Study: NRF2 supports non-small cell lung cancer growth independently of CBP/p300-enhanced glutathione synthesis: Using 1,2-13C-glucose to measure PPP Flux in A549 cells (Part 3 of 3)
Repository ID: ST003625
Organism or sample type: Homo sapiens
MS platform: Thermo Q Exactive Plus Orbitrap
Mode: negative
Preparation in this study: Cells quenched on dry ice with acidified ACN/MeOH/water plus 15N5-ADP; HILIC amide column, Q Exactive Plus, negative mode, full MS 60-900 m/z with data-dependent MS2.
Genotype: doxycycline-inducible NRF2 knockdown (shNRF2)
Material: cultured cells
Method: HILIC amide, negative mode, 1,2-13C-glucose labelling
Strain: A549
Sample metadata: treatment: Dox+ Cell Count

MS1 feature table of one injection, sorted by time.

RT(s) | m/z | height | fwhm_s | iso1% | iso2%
234 | 121.041 | 3.2e5 | 2 | - | -
234 | 209.966 | 2.9e5 | 2 | - | -
234 | 219.036 | 5.7e5 | 2 | - | -
234 | 197.039 | 4.8e5 | 3 | - | -
234 | 198.043 | 4.1e5 | 3 | - | -
234 | 199.046 | 3.2e5 | 3 | - | -
234 | 367.174 | 3.6e6 | 1 | 17 | -
234 | 206.010 | 2.0e6 | 4 | - | -
234 | 343.037 | 1.9e6 | 1 | - | -
234 | 217.039 | 1.6e6 | 2 | - | -
234 | 364.153 | 1.3e6 | 1 | - | -
234 | 360.130 | 7.7e5 | 1 | - | -
234 | 310.108 | 4.5e5 | 2 | - | -
234 | 224.073 | 4.0e5 | 1 | - | -
234 | 171.102 | 3.8e5 | 17 | - | -
235 | 119.034 | 4.3e6 | 2 | 6 | 23
235 | 207.968 | 3.0e6 | 4 | - | -
235 | 300.157 | 2.3e6 | 1 | - | -
235 | 117.048 | 2.3e6 | 1 | - | -
235 | 227.068 | 2.3e6 | 2 | - | -
235 | 146.081 | 2.1e6 | 1 | - | -
235 | 279.042 | 1.9e6 | 2 | - | -
235 | 271.095 | 1.7e6 | 1 | - | -
235 | 330.114 | 1.7e6 | 1 | - | -
235 | 335.151 | 9.7e5 | 1 | - | -
235 | 302.173 | 9.6e5 | 1 | - | -
235 | 296.135 | 9.6e5 | 2 | - | -
235 | 276.132 | 9.3e5 | 1 | - | -
235 | 222.076 | 8.4e5 | 2 | - | -
235 | 97.019 | 6.9e5 | 2 | - | -
235 | 263.068 | 6.8e5 | 1 | - | -
235 | 273.102 | 6.7e5 | 2 | - | -
235 | 185.082 | 5.8e5 | 2 | - | -
235 | 161.045 | 5.5e5 | 4 | - | -
235 | 187.072 | 4.4e5 | 2 | - | -
235 | 127.030 | 4.0e5 | 3 | - | -
235 | 114.027 | 4.0e5 | 3 | - | -
235 | 199.133 | 3.8e5 | 2 | - | -
235 | 269.249 | 3.6e5 | 11 | - | -
235 | 319.962 | 3.5e5 | 1 | - | -
